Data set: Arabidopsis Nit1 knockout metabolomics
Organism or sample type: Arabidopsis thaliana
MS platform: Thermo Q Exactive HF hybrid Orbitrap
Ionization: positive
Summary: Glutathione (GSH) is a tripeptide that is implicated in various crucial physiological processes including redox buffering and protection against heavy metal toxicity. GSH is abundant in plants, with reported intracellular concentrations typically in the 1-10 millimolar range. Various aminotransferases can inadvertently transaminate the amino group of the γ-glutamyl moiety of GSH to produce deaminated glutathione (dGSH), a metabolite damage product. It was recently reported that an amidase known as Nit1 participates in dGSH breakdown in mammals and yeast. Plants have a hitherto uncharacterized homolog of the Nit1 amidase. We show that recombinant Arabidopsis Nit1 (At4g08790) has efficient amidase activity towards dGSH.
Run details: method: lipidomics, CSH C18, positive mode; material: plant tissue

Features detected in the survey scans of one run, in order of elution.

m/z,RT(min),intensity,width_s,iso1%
601.5196,5.31,1.8e6,3,45
131.1626,5.31,1.4e6,5,-
765.6183,5.31,1.3e6,6,46
814.5591,5.31,1.2e6,4,-
800.6558,5.31,1.1e6,8,71
794.5694,5.31,1.0e6,4,46
156.1133,5.31,1.0e6,17,-
747.6094,5.31,7.1e5,7,66
693.4481,5.31,6.5e5,2,-
744.5986,5.31,6.0e5,2,-
160.0759,5.31,5.6e5,3,-
713.4968,5.31,5.6e5,5,-
573.4881,5.31,5.3e5,3,-
585.4510,5.31,5.2e5,3,-
887.5677,5.31,3.7e6,3,50
905.5803,5.31,3.5e6,3,60
756.5543,5.31,3.1e6,4,45
606.5100,5.31,2.8e6,4,44
680.5991,5.31,2.7e6,4,50
758.5702,5.31,2.7e6,5,53
746.5756,5.31,2.5e6,4,45
185.6313,5.31,2.2e6,2,-
185.6367,5.31,1.4e6,2,-
688.4921,5.31,1.2e6,6,-
185.8821,5.31,1.0e6,2,-
743.6207,5.31,7.4e5,2,-
903.5651,5.31,6.5e5,5,-
583.4159,5.31,6.4e5,6,52
185.8874,5.31,6.2e5,2,-
852.6125,5.31,5.9e5,3,42
866.5890,5.31,5.3e5,3,-
743.4638,5.31,5.3e5,2,-
888.6323,5.32,1.4e6,2,41
889.5122,5.33,4.7e6,3,73
392.2881,5.33,2.2e6,53,10
206.0896,5.33,1.1e6,17,-
664.6044,5.33,1.0e6,4,58
715.5110,5.33,9.4e5,5,-
769.4896,5.33,7.1e5,5,34
816.6498,5.33,6.6e5,4,52
200.0740,5.33,6.4e5,15,-
611.4651,5.33,6.3e5,4,56
780.5537,5.33,5.0e5,4,39
324.2173,5.33,4.1e6,13,21
785.5944,5.33,3.2e6,4,-
751.5338,5.33,2.7e6,6,43
712.4929,5.33,1.2e6,5,-
745.5934,5.33,1.1e6,8,-
436.3425,5.33,1.0e6,7,33
692.5228,5.33,1.0e6,8,48
786.5055,5.33,8.6e5,3,57
689.4966,5.33,6.2e5,4,-
605.5150,5.33,6.1e5,3,-
820.5833,5.33,6.1e5,3,50
613.5626,5.33,5.8e5,7,-
786.6013,5.34,4.3e6,3,44
812.5808,5.34,1.4e6,3,51
605.5502,5.34,5.7e5,2,39
209.0811,5.34,5.7e5,7,-
191.0705,5.34,5.3e5,8,-
551.4264,5.34,5.1e5,5,-
445.3682,5.36,1.9e6,4,27
406.7941,5.36,1.3e6,4,41
301.1413,5.36,2.0e6,8,18
236.1679,5.38,1.8e6,16,14
484.4520,5.38,1.6e6,3,32
551.5044,5.38,1.3e6,3,31
188.0550,5.38,5.0e5,9,-
611.5560,5.39,4.3e6,3,50
815.5656,5.39,1.6e6,5,54
567.4208,5.39,1.1e6,3,48
692.6370,5.39,8.7e5,3,47
669.5593,5.39,8.0e5,3,43
522.5980,5.39,1.4e6,3,41
214.0804,5.39,1.2e6,6,-
214.1018,5.39,1.0e6,4,-
423.3991,5.39,9.9e5,3,33
923.5182,5.39,7.2e5,3,74
660.5584,5.40,2.7e6,3,52
629.5667,5.40,2.5e6,3,50
810.6093,5.40,1.8e6,4,60
659.5371,5.40,7.1e5,3,-
441.4097,5.40,5.8e5,3,-
653.4551,5.40,5.6e5,2,-
228.1052,5.40,5.2e5,14,-
615.4996,5.41,1.5e6,3,44
538.5201,5.41,9.3e5,3,47
219.0478,5.42,7.4e5,59,-
788.6262,5.42,3.3e6,4,62
214.1020,5.42,1.3e6,2,-
773.5317,5.42,1.2e6,6,-
626.5728,5.42,7.7e5,4,24
931.5603,5.42,6.9e5,3,49
772.0775,5.43,6.0e5,2,-
184.0736,5.44,9.1e5,3,-
190.1486,5.44,4.7e6,3,12
190.3937,5.44,3.2e6,3,-
190.3992,5.44,2.1e6,3,-
489.3946,5.44,1.1e6,4,19
760.9688,5.44,8.4e5,2,-
